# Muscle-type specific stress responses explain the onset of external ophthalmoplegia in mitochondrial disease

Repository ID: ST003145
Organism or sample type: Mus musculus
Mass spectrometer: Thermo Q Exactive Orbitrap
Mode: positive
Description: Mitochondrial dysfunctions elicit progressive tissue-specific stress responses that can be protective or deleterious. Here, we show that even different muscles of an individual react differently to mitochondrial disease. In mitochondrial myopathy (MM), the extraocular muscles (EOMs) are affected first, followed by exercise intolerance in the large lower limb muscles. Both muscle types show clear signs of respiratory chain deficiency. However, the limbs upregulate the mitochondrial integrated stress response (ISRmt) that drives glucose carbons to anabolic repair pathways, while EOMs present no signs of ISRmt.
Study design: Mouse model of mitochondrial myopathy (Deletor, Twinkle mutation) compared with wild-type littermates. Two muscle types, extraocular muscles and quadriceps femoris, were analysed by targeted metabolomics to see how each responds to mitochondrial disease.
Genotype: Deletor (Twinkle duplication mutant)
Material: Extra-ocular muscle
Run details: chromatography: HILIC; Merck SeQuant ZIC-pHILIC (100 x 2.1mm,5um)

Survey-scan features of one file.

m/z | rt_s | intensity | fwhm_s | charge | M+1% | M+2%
79.607 | 127 | 6.8e5 | 13 | - | - | -
301.264 | 127 | 6.7e5 | 14 | - | - | -
746.458 | 127 | 5.9e5 | 13 | 1 | 65 | -
490.343 | 127 | 4.6e5 | 9 | - | - | -
585.316 | 127 | 4.6e5 | 15 | - | - | -
307.129 | 127 | 4.4e5 | 13 | - | - | -
178.615 | 127 | 4.1e5 | 14 | - | - | -
400.342 | 127 | 3.9e5 | 10 | - | - | -
419.316 | 127 | 3.7e5 | 19 | - | - | -
473.318 | 127 | 3.4e5 | 10 | - | - | -
447.348 | 127 | 3.4e5 | 13 | - | - | -
416.373 | 127 | 3.2e5 | 15 | - | - | -
699.406 | 127 | 3.2e5 | 12 | 1 | 48 | -
513.809 | 127 | 2.5e5 | 5 | - | - | -
59.573 | 127 | 2.2e5 | 6 | - | - | -
369.336 | 127 | 2.1e5 | 13 | - | - | -
428.372 | 127 | 2.1e5 | 6 | - | - | -
414.357 | 127 | 2.0e5 | 12 | - | - | -
728.447 | 127 | 1.9e5 | 8 | - | - | -
171.138 | 127 | 1.5e5 | 7 | - | - | -
383.351 | 127 | 1.5e5 | 9 | - | - | -
576.371 | 127 | 1.4e5 | 7 | - | - | -
730.463 | 128 | 1.6e6 | 14 | 1 | 43 | -
344.316 | 128 | 1.0e6 | 27 | 1 | 28 | -
713.421 | 128 | 6.7e5 | 14 | - | - | -
529.254 | 128 | 5.7e5 | 13 | 1 | 31 | -
462.146 | 128 | 4.7e5 | 12 | - | - | -
383.315 | 128 | 3.1e5 | 14 | - | - | -
586.320 | 128 | 3.1e5 | 8 | - | - | -
531.408 | 128 | 3.0e5 | 7 | - | - | -
397.331 | 128 | 2.6e5 | 9 | - | - | -
463.801 | 128 | 2.5e5 | 8 | - | - | -
235.242 | 128 | 2.5e5 | 10 | - | - | -
485.289 | 129 | 1.5e6 | 17 | - | - | -
391.284 | 129 | 1.3e6 | 20 | 1 | 30 | -
585.374 | 129 | 1.3e6 | 14 | - | - | -
341.305 | 129 | 8.2e5 | 24 | - | - | -
372.311 | 129 | 4.9e5 | 14 | - | - | -
526.431 | 129 | 4.5e5 | 14 | - | - | -
369.300 | 129 | 4.0e5 | 12 | - | - | -
79.382 | 129 | 3.1e5 | 6 | - | - | -
610.184 | 129 | 2.8e5 | 8 | - | - | -
735.397 | 129 | 2.6e5 | 15 | - | - | -
604.441 | 129 | 2.4e5 | 7 | - | - | -
69.070 | 129 | 1.8e5 | 6 | - | - | -
253.252 | 130 | 1.5e6 | 20 | 1 | 27 | -
366.373 | 130 | 7.4e5 | 21 | - | - | -
386.326 | 130 | 6.3e5 | 20 | - | - | -
343.284 | 130 | 6.2e5 | 17 | - | - | -
636.592 | 130 | 5.8e5 | 12 | 1 | 47 | -
634.452 | 130 | 4.5e5 | 12 | - | - | -
696.649 | 130 | 4.0e5 | 8 | - | - | -
351.289 | 130 | 3.5e5 | 13 | - | - | -
385.295 | 130 | 3.1e5 | 8 | - | - | -
509.287 | 130 | 2.8e5 | 9 | - | - | -
444.368 | 130 | 2.4e5 | 9 | - | - | -
428.337 | 130 | 2.4e5 | 12 | - | - | -
303.231 | 131 | 1.9e6 | 14 | 1 | 22 | -
502.374 | 131 | 1.2e6 | 15 | - | - | -
341.269 | 131 | 8.8e5 | 16 | - | - | -
323.258 | 131 | 8.5e5 | 27 | - | - | -
325.274 | 131 | 6.8e5 | 17 | - | - | -
337.274 | 131 | 6.5e5 | 19 | - | - | -
309.279 | 131 | 5.7e5 | 17 | - | - | -
235.206 | 131 | 4.7e5 | 17 | - | - | -
386.290 | 131 | 3.8e5 | 14 | - | - | -
549.330 | 131 | 3.6e5 | 8 | - | - | -
378.264 | 131 | 3.6e5 | 10 | - | - | -
403.232 | 131 | 3.5e5 | 9 | - | - | -
367.284 | 131 | 2.6e5 | 7 | - | - | -
425.306 | 131 | 2.5e5 | 9 | - | - | -
277.216 | 133 | 1.8e6 | 20 | 1 | 25 | -
444.332 | 133 | 1.1e6 | 14 | - | - | -
438.379 | 133 | 1.0e6 | 16 | 1 | 37 | -
360.310 | 133 | 9.5e5 | 16 | - | - | -
341.232 | 133 | 9.0e5 | 22 | - | - | -
358.294 | 133 | 8.4e5 | 15 | - | - | -
245.226 | 133 | 7.7e5 | 15 | - | - | -
334.310 | 133 | 7.5e5 | 27 | - | - | -
590.426 | 133 | 5.8e5 | 16 | - | - | -
427.353 | 133 | 4.8e5 | 8 | - | - | -
486.293 | 133 | 4.2e5 | 12 | - | - | -
225.221 | 133 | 3.9e5 | 15 | - | - | -
254.219 | 133 | 2.9e5 | 10 | - | - | -
267.195 | 134 | 2.0e6 | 16 | - | - | -
384.772 | 134 | 1.8e6 | 19 | 2 | 53 | -
285.242 | 134 | 1.6e6 | 21 | - | - | -
299.222 | 134 | 1.2e6 | 14 | - | - | -
399.250 | 134 | 1.0e6 | 15 | - | - | -
546.400 | 134 | 9.3e5 | 17 | 1 | 44 | -
331.248 | 134 | 7.9e5 | 22 | - | - | -
257.211 | 134 | 7.3e5 | 26 | - | - | -
339.253 | 134 | 6.2e5 | 17 | - | - | -
334.295 | 134 | 6.1e5 | 10 | - | - | -
321.242 | 134 | 5.3e5 | 35 | - | - | -
291.195 | 134 | 5.1e5 | 24 | - | - | -
388.342 | 134 | 5.0e5 | 20 | - | - | -
246.152 | 134 | 4.9e5 | 8 | - | - | -
404.300 | 134 | 4.8e5 | 13 | - | - | -
430.352 | 134 | 4.7e5 | 13 | - | - | -
352.248 | 134 | 4.3e5 | 10 | - | - | -
510.318 | 134 | 4.3e5 | 14 | - | - | -
396.259 | 134 | 4.2e5 | 13 | - | - | -
458.312 | 134 | 4.0e5 | 10 | - | - | -
420.310 | 134 | 3.9e5 | 15 | - | - | -
512.415 | 134 | 3.4e5 | 14 | - | - | -
57.069 | 134 | 3.3e5 | 13 | - | - | -
623.349 | 134 | 3.0e5 | 7 | - | - | -
359.315 | 135 | 1.6e6 | 29 | - | - | -
311.221 | 135 | 1.6e6 | 20 | 1 | 28 | -
263.237 | 135 | 1.5e6 | 24 | - | - | -
309.206 | 135 | 1.4e6 | 15 | - | - | -
458.347 | 135 | 1.4e6 | 19 | 1 | 35 | -
450.379 | 135 | 1.3e6 | 16 | 1 | 34 | -
317.269 | 135 | 1.3e6 | 13 | - | - | -
332.279 | 135 | 1.3e6 | 17 | - | - | -
354.337 | 135 | 1.3e6 | 17 | - | - | -
460.254 | 135 | 1.2e6 | 15 | - | - | -
344.243 | 135 | 1.2e6 | 13 | - | - | -
350.326 | 135 | 1.2e6 | 17 | - | - | -
462.342 | 135 | 1.2e6 | 20 | - | - | -
302.269 | 135 | 1.1e6 | 28 | - | - | -
414.321 | 135 | 1.1e6 | 15 | - | - | -
394.353 | 135 | 1.1e6 | 16 | - | - | -
420.332 | 135 | 1.0e6 | 20 | - | - | -
417.231 | 135 | 1.0e6 | 13 | - | - | -
339.208 | 135 | 8.4e5 | 16 | 1 | 37 | -
482.405 | 135 | 7.3e5 | 17 | - | - | -
149.023 | 135 | 7.2e5 | 29 | - | - | -
388.307 | 135 | 7.1e5 | 16 | - | - | -
337.237 | 135 | 7.0e5 | 19 | - | - | -
287.222 | 135 | 6.7e5 | 14 | - | - | -
570.282 | 135 | 6.1e5 | 17 | - | - | -
329.232 | 135 | 6.0e5 | 20 | - | - | -
263.200 | 135 | 5.8e5 | 12 | - | - | -
356.234 | 135 | 5.5e5 | 9 | - | - | -
460.327 | 135 | 5.2e5 | 16 | - | - | -
340.248 | 135 | 5.0e5 | 16 | - | - | -
306.300 | 135 | 4.9e5 | 14 | - | - | -
371.315 | 135 | 4.8e5 | 20 | - | - | -
319.227 | 135 | 4.4e5 | 12 | - | - | -
292.227 | 135 | 4.1e5 | 20 | - | - | -
648.647 | 135 | 3.9e5 | 8 | - | - | -
570.457 | 135 | 3.8e5 | 13 | - | - | -
346.295 | 136 | 2.1e6 | 17 | 1 | 23 | -
315.253 | 136 | 1.7e6 | 15 | - | - | -
408.279 | 136 | 1.2e6 | 20 | - | - | -
358.259 | 136 | 1.1e6 | 15 | 1 | 28 | -
255.232 | 136 | 1.1e6 | 21 | - | - | -
281.211 | 136 | 1.1e6 | 19 | - | - | -
316.248 | 136 | 1.1e6 | 17 | - | - | -
328.248 | 136 | 1.0e6 | 16 | - | - | -
325.139 | 136 | 9.3e5 | 17 | - | - | -
343.248 | 136 | 8.8e5 | 15 | - | - | -
381.202 | 136 | 8.6e5 | 20 | - | - | -
297.279 | 136 | 8.4e5 | 19 | - | - | -
410.277 | 136 | 7.4e5 | 23 | - | - | -
339.289 | 136 | 7.3e5 | 21 | - | - | -
293.693 | 136 | 6.8e5 | 31 | - | - | -
249.185 | 136 | 6.4e5 | 21 | - | - | -
280.235 | 136 | 6.2e5 | 20 | - | - | -
297.206 | 136 | 6.1e5 | 17 | - | - | -
422.347 | 136 | 6.0e5 | 13 | - | - | -
380.337 | 136 | 6.0e5 | 19 | - | - | -
404.264 | 136 | 5.9e5 | 19 | - | - | -
402.321 | 136 | 5.6e5 | 15 | - | - | -
468.390 | 136 | 5.5e5 | 12 | - | - | -
374.289 | 136 | 5.4e5 | 20 | - | - | -
326.269 | 136 | 4.6e5 | 9 | - | - | -
318.264 | 136 | 4.4e5 | 15 | - | - | -
324.289 | 136 | 4.4e5 | 16 | - | - | -
353.268 | 136 | 4.3e5 | 10 | - | - | -
337.201 | 136 | 4.2e5 | 14 | - | - | -
261.221 | 136 | 3.9e5 | 15 | - | - | -
271.190 | 137 | 1.3e6 | 15 | - | - | -
362.281 | 137 | 1.0e6 | 19 | - | - | -
346.258 | 137 | 9.7e5 | 24 | - | - | -
279.159 | 137 | 8.5e5 | 28 | - | - | -
392.337 | 137 | 6.3e5 | 19 | - | - | -
332.243 | 137 | 6.3e5 | 28 | - | - | -
308.295 | 137 | 6.1e5 | 29 | - | - | -
526.314 | 137 | 5.9e5 | 14 | - | - | -
265.216 | 137 | 5.3e5 | 16 | - | - | -
307.263 | 137 | 4.5e5 | 16 | - | - | -
301.238 | 137 | 4.4e5 | 14 | - | - | -
319.299 | 137 | 4.3e5 | 16 | - | - | -
503.377 | 137 | 4.0e5 | 12 | - | - | -
366.204 | 137 | 3.7e5 | 12 | - | - | -
350.232 | 137 | 3.5e5 | 12 | - | - | -
372.238 | 137 | 3.5e5 | 8 | - | - | -
55.054 | 137 | 3.4e5 | 13 | - | - | -
269.211 | 138 | 2.1e6 | 16 | 1 | 19 | -
283.263 | 138 | 1.9e6 | 19 | - | - | -
253.216 | 138 | 1.6e6 | 22 | - | - | -
293.211 | 138 | 1.4e6 | 20 | - | - | -
370.258 | 138 | 1.4e6 | 13 | - | - | -
283.227 | 138 | 1.3e6 | 15 | - | - | -
295.263 | 138 | 1.2e6 | 19 | - | - | -
368.264 | 138 | 1.2e6 | 15 | - | - | -
298.274 | 138 | 1.1e6 | 20 | - | - | -
